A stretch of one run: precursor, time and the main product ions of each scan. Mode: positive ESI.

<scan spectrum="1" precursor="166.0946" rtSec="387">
<mzs>83.0627 102.9676 124.0865 125.0781 148.0877</mzs>
<intensities>9 6 100 8 19</intensities>
</scan>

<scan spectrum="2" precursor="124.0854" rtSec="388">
<mzs>83.0500 84.0456 107.0568 108.0436 113.9656 115.9444 124.0869</mzs>
<intensities>3 2 2 3 3 2 100</intensities>
</scan>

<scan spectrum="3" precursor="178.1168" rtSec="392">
<mzs>92.0573 106.0699 119.0396 148.0940</mzs>
<intensities>44 42 60 100</intensities>
</scan>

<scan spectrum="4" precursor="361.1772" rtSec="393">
<mzs>97.0645 125.1283 134.0346 177.0588 189.0186 209.0059 217.1855 235.9569 241.1680 258.9237 301.0591 318.7100 327.1528 327.2738 329.2444 342.2595 359.2165 359.2621 361.1758</mzs>
<intensities>12 9 6 6 8 7 7 7 8 8 8 12 7 7 7 18 20 17 100</intensities>
</scan>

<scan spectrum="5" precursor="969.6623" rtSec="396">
<mzs>77.0203 93.0667 131.0745 147.0106 200.9445 281.0963 283.2663 335.0933 343.0209 361.1342 370.8171 403.1732 466.3458 544.6223 581.0614 605.2111 617.1773 655.1686 669.7214 717.3231 738.4951 808.7526 853.5939 927.0524 965.7160 965.7800 966.7366 969.6700</mzs>
<intensities>4 7 7 4 4 4 4 3 4 4 3 5 3 3 3 5 3 5 3 4 3 3 3 4 3 8 9 100</intensities>
</scan>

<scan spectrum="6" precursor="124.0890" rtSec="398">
<mzs>123.0541 123.0935 123.9394 124.0871</mzs>
<intensities>2 12 3 100</intensities>
</scan>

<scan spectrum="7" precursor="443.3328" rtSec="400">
<mzs>79.0623 136.9523 142.9536 171.0137 242.9664 282.8593 301.0076 314.8632 325.2277 358.2457 383.2567 441.2601 441.3015 443.3353</mzs>
<intensities>5 7 8 6 6 4 6 6 5 5 11 5 5 100</intensities>
</scan>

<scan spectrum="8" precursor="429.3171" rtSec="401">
<mzs>80.9513 93.0698 119.0848 137.0064 151.0231 164.9333 174.9827 239.9887 252.9943 287.0456 317.2080 320.1847 337.1948 370.1360 392.2886 393.2587 394.0952 395.2895 411.2621 426.9798 427.3054 427.3413 429.3224</mzs>
<intensities>10 9 11 10 10 8 6 6 10 7 5 7 7 7 9 6 11 7 5 7 11 8 100</intensities>
</scan>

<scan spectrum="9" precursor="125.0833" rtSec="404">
<mzs>107.0479 116.9737</mzs>
<intensities>100 67</intensities>
</scan>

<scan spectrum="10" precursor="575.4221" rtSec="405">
<mzs>144.9885 198.8556 235.1703 240.9319 313.2731 346.1106 425.2188 425.7266 427.2225 428.9631 438.9372 445.8363 529.3707 530.9853 536.0066 553.3057 555.4409 571.3745 572.0433 573.4747 575.4140</mzs>
<intensities>4 4 5 4 6 4 4 4 5 4 4 4 6 5 7 6 4 4 7 6 100</intensities>
</scan>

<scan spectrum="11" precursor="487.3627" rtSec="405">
<mzs>164.9052 231.9245 293.9696 314.0987 318.0609 324.3790 326.0838 352.8934 441.0995 466.4035 466.8041 487.3624</mzs>
<intensities>4 3 3 3 3 4 6 3 5 5 3 100</intensities>
</scan>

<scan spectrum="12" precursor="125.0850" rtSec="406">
<mzs>83.0685 125.0817</mzs>
<intensities>34 100</intensities>
</scan>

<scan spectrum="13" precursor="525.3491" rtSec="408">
<mzs>80.9482 89.0603 100.0847 142.9854 180.0629 183.0130 215.1386 227.9632 265.2743 284.8723 295.1566 321.7725 343.2255 346.2343 361.2641 361.3751 406.2307 410.9887 467.1795 481.3867 509.3273 509.3980 510.4099 525.3550</mzs>
<intensities>6 7 6 4 6 6 8 7 6 6 5 9 10 11 7 8 6 6 4 7 6 12 8 100</intensities>
</scan>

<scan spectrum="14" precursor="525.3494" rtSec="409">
<mzs>80.9529 81.0312 113.0541 133.0926 136.0731 155.1802 175.1355 177.0178 177.1150 184.0778 186.1217 215.1462 226.0371 243.0445 244.9184 270.9470 273.1897 283.1887 331.2108 435.3691 465.2508 467.3096 467.8358 475.6624 508.5095 509.4044 523.2525 525.3567</mzs>
<intensities>8 8 6 11 7 6 6 8 9 9 8 13 8 7 6 7 7 9 7 8 7 6 7 7 9 12 7 100</intensities>
</scan>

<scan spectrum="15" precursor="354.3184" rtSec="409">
<mzs>77.0032 89.0405 93.0685 104.0666 111.0572 117.0717 121.0672 131.0896 147.0824 148.9778 213.1169 214.0676 230.1379 252.2813 265.9885 313.2965 315.2891 331.3061 332.3008 335.1095 349.3224 354.3217</mzs>
<intensities>35 17 19 19 15 43 19 14 37 14 14 17 17 19 12 31 13 100 34 12 12 75</intensities>
</scan>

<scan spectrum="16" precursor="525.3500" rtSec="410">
<mzs>81.0285 117.0841 147.0613 175.1328 186.1205 192.8455 240.0541 264.8389 277.9441 299.1605 309.1926 311.2628 327.1952 383.2825 439.1336 447.3013 463.3271 472.9812 503.3082 509.4153 518.3168 523.2672 525.3488</mzs>
<intensities>8 5 5 13 13 7 7 5 7 7 11 5 15 8 7 8 8 5 7 22 7 5 100</intensities>
</scan>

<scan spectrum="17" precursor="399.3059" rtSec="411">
<mzs>115.9659 119.0324 123.0890 153.1219 159.9639 167.1444 195.8068 233.0169 240.8539 245.1581 260.9711 311.9258 355.0691 361.2334 399.3082</mzs>
<intensities>4 6 10 5 3 6 4 4 5 7 6 5 8 4 100</intensities>
</scan>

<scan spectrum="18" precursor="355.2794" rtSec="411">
<mzs>77.0045 85.0438 107.0509 107.0876 113.0756 124.0127 127.0951 129.0739 131.0891 158.0292 164.9322 185.1306 196.1022 231.1720 235.2144 267.2488 271.1608 285.0710 295.2658 313.2019 313.2898 314.2926 331.3029 332.3069 337.2206 353.2553</mzs>
<intensities>11 11 11 12 21 14 12 8 25 13 11 7 10 10 9 7 10 13 11 11 39 16 100 33 7 13</intensities>
</scan>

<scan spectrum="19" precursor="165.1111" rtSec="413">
<mzs>121.0714 122.0737 124.0867 125.0678 147.0887 149.0843 165.1120</mzs>
<intensities>11 11 100 11 11 7 57</intensities>
</scan>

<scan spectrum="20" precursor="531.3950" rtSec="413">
<mzs>80.9509 150.9732 169.0415 227.1739 341.2985 381.1846 419.0214 431.0239 471.1447 500.3900</mzs>
<intensities>100 86 71 89 93 79 71 75 86 96</intensities>
</scan>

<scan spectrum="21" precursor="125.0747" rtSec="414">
<mzs>84.0807 84.9596</mzs>
<intensities>64 100</intensities>
</scan>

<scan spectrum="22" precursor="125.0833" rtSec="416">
<mzs>83.0643 84.9605 125.0824</mzs>
<intensities>18 12 100</intensities>
</scan>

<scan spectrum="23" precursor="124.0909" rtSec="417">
<mzs>79.0519 84.0559 107.0563 115.9414</mzs>
<intensities>78 100 70 70</intensities>
</scan>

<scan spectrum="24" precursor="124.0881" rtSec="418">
<mzs>83.0607 107.0603 108.0622 108.9569 124.0868</mzs>
<intensities>2 4 2 2 100</intensities>
</scan>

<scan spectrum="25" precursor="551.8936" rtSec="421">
<mzs>101.0900 115.0732 117.0907 160.9538 173.0197 175.1305 186.1249 216.1453 233.1725 255.1565 289.1474 305.2440 315.2877 365.1844 476.7081 544.2802 544.3655 548.0375 549.3015</mzs>
<intensities>40 79 96 68 72 100 64 51 70 49 60 51 38 36 64 60 49 70 38</intensities>
</scan>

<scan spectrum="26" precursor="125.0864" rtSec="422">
<mzs>83.0599 102.9494 125.0844</mzs>
<intensities>18 13 100</intensities>
</scan>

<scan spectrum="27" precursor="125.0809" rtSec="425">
<mzs>80.0500 83.0603 84.9566 85.0310 120.0386</mzs>
<intensities>100 73 73 97 58</intensities>
</scan>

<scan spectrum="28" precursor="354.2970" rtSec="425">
<mzs>75.0255 77.0067 103.0591 113.0767 141.1109 157.1119 163.1147 181.1960 234.0015 251.2739 261.1460 269.1604 313.2908 330.2878 331.3015 332.3134 333.2991 334.3670 335.2199 338.3471 349.2960</mzs>
<intensities>36 7 6 13 9 10 8 7 5 9 8 7 35 6 100 8 6 5 6 5 5</intensities>
</scan>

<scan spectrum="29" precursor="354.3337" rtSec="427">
<mzs>77.0192 81.0706 97.1086 99.0617 111.0690 113.0803 114.0960 117.0795 118.0759 131.0892 135.0775 142.9396 145.1063 147.0762 214.1677 230.1373 257.2262 304.3018 313.2923 321.3102 331.3039 332.3115 338.3410 339.3458 349.3055 349.3264 352.2409 352.2868</mzs>
<intensities>10 23 13 12 14 8 12 15 13 31 10 9 13 11 13 9 11 9 22 10 89 23 100 17 9 10 14 10</intensities>
</scan>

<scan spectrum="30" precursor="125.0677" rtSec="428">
<mzs>83.0600 84.0415 108.0847 120.9572</mzs>
<intensities>83 89 100 56</intensities>
</scan>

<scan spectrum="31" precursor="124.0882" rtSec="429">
<mzs>83.0589 107.0636 117.9577 124.0863</mzs>
<intensities>6 2 2 100</intensities>
</scan>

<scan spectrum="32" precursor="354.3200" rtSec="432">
<mzs>77.0037 89.0429 99.0643 101.0409 103.0575 111.0615 111.1180 117.0757 127.0888 129.0726 135.1185 143.0866 147.0693 148.0871 191.1779 295.2817 296.2867 311.2859 313.2893 314.2965 321.3145 329.3019 331.3048 338.3409 340.2729 349.2951 350.3052 354.3246</mzs>
<intensities>8 11 19 8 9 7 11 12 8 9 8 7 11 9 8 23 14 7 17 6 13 10 100 9 9 6 6 33</intensities>
</scan>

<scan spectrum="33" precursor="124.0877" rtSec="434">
<mzs>83.0586 84.0443 124.0867</mzs>
<intensities>2 1 100</intensities>
</scan>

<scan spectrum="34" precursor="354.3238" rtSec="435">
<mzs>75.0249 77.0057 99.0646 103.0557 117.0750 119.0746 129.0739 139.1488 143.0935 145.1058 147.0831 165.8560 195.2036 203.1065 230.1366 251.2693 267.2469 271.1111 296.2877 308.9019 310.3140 313.2687 331.3053 332.2563 332.3048 339.3470 350.3164 351.9709</mzs>
<intensities>15 6 11 6 14 5 7 6 6 6 5 5 7 10 6 12 6 8 9 7 7 13 100 8 14 6 6 5</intensities>
</scan>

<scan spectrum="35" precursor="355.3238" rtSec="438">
<mzs>75.0225 77.0044 80.9515 85.0359 97.0989 98.1032 104.0579 107.0504 113.0614 119.0162 121.0680 125.1288 131.0958 147.0859 182.8812 211.1504 257.2289 269.2445 313.2938 319.2907 331.3010 332.3018 333.3051 337.3173 338.3441 352.2451 353.1975 355.3238</mzs>
<intensities>11 19 10 9 13 5 6 6 5 5 11 10 14 9 5 6 5 8 12 5 100 31 7 6 5 5 5 27</intensities>
</scan>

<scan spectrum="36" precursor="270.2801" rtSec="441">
<mzs>109.0474 191.1882 201.1395 225.0630 225.0962 227.1266 233.9341 252.2762 268.2650 270.2811</mzs>
<intensities>8 9 6 4 6 7 8 8 4 100</intensities>
</scan>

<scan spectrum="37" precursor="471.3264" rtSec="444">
<mzs>112.0098 162.9069 186.9557 194.9416 211.0371 212.0884 217.9398 261.0596 262.8898 289.0616 293.1655 326.8826 378.2979 397.7689 471.3329</mzs>
<intensities>5 8 7 7 7 7 7 6 6 6 14 7 5 10 100</intensities>
</scan>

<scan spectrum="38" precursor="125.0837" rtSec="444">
<mzs>78.0318 84.0379 125.0834</mzs>
<intensities>4 4 100</intensities>
</scan>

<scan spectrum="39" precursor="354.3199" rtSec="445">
<mzs>79.0201 90.0421 93.0351 111.1174 113.0767 117.0715 119.0861 123.1151 129.0724 131.0861 152.0085 163.1513 239.1494 253.9415 289.2608 295.2741 308.9047 313.2906 314.2921 319.2975 331.3036 332.3058 333.2968 339.3462 349.3218 351.2595 351.3104 354.3215</mzs>
<intensities>10 5 7 5 12 7 4 6 7 4 7 5 4 5 6 8 5 32 10 4 100 19 7 7 10 6 5 66</intensities>
</scan>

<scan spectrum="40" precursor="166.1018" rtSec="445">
<mzs>124.0887 125.0705 148.0851 149.0730 150.0679 166.0979</mzs>
<intensities>100 21 7 6 6 67</intensities>
</scan>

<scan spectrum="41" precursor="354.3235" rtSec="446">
<mzs>75.0264 77.0055 78.0014 85.0959 95.0140 101.0415 111.0450 113.0789 116.0531 117.0762 121.0651 127.0946 135.0932 147.0848 157.1852 165.1515 166.1643 207.9440 241.1975 257.2282 306.0409 313.2576 313.2934 315.0439 331.3006 332.3084 338.3381 349.3214</mzs>
<intensities>23 14 7 4 13 7 5 20 6 9 5 9 10 18 6 6 7 7 5 5 6 8 17 6 100 23 5 6</intensities>
</scan>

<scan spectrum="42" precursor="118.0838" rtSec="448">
<mzs>91.0561 118.0869</mzs>
<intensities>13 100</intensities>
</scan>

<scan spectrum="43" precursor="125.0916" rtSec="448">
<mzs>124.0381 124.0878 124.1124 125.0832</mzs>
<intensities>2 100 2 17</intensities>
</scan>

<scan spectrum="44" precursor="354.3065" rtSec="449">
<mzs>75.0272 77.0004 83.0841 97.1049 99.0640 114.0771 118.0698 121.0676 147.0843 163.1346 171.0564 235.1088 267.0915 289.2480 313.2886 314.3097 322.8804 326.8145 331.2145 331.3061 332.3041 338.3279 349.3076</mzs>
<intensities>8 8 9 9 4 5 10 7 7 5 9 6 6 5 16 6 7 5 7 100 28 7 5</intensities>
</scan>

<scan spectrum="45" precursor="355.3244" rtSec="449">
<mzs>75.0252 89.0429 111.1180 117.0711 125.1351 129.0695 131.0890 139.1534 141.1102 149.1078 184.8836 188.0354 231.1266 284.8272 295.2761 311.2735 313.2964 313.7912 314.2999 331.3010 332.3055 333.2997 339.3379 349.3176 353.1740 353.2563 353.2827 355.3224</mzs>
<intensities>14 4 5 9 6 5 11 5 4 7 6 5 5 5 15 5 30 5 15 100 25 9 5 25 5 7 10 15</intensities>
</scan>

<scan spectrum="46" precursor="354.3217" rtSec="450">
<mzs>77.0018 79.0204 95.0156 97.0955 99.0604 111.1142 113.0745 117.0726 129.0723 135.0818 145.0916 147.1176 161.1019 167.1825 190.0756 211.1349 217.0361 262.8555 295.2867 311.2782 313.2852 314.3069 329.2816 331.3036 332.3057 333.3123 349.3158 354.3182</mzs>
<intensities>13 6 10 7 6 5 6 18 5 7 6 5 6 7 5 5 8 9 7 5 12 6 6 100 34 6 15 46</intensities>
</scan>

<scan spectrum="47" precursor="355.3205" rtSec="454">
<mzs>75.0256 77.0048 95.0148 99.0623 103.0577 104.0623 105.0338 118.0734 122.0688 127.0897 131.0871 135.0845 140.9278 152.1512 154.0785 163.1156 181.1924 199.7818 267.2327 313.2938 314.3001 321.3099 331.3035 332.2986 333.2917 349.3089 353.2821 355.3228</mzs>
<intensities>19 19 31 14 9 8 8 8 6 7 18 12 6 6 6 8 8 8 6 52 8 6 100 29 9 12 7 20</intensities>
</scan>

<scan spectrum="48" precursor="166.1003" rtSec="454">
<mzs>106.0628 123.1191 124.0662 124.0864 125.0773 150.0633 166.0978</mzs>
<intensities>7 5 4 100 8 5 75</intensities>
</scan>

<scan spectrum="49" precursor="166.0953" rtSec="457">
<mzs>84.0426 121.0546 122.0666 123.0937 124.0870 125.0883 138.1027 148.0875 166.0973</mzs>
<intensities>8 7 4 5 97 26 4 5 100</intensities>
</scan>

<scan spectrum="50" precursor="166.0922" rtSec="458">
<mzs>84.0474 84.0607 84.9599 119.0581 124.0874 124.1432 125.0355 125.0796 142.9589 148.0806 149.0817 150.1002 151.0052</mzs>
<intensities>8 6 5 8 100 7 6 7 4 6 5 6 6</intensities>
</scan>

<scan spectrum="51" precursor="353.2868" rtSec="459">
<mzs>75.0261 77.0047 86.0591 99.0665 101.0410 104.0087 111.1143 117.0728 121.0688 124.0431 131.0903 139.0764 145.1090 147.0811 157.1046 204.1457 235.0863 255.1596 280.8231 295.2783 313.2994 314.3035 315.2864 328.7909 331.3055 332.3029 332.6711 349.3167</mzs>
<intensities>15 16 6 7 10 5 6 12 6 6 9 7 6 20 10 6 5 7 7 13 8 11 7 6 100 21 7 16</intensities>
</scan>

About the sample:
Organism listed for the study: Homo sapiens
MS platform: maXis
Study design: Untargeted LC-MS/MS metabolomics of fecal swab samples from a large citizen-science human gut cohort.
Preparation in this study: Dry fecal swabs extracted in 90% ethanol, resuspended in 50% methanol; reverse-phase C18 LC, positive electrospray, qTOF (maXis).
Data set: AmericanGut3K dataset
Tags: Fecal
MassIVE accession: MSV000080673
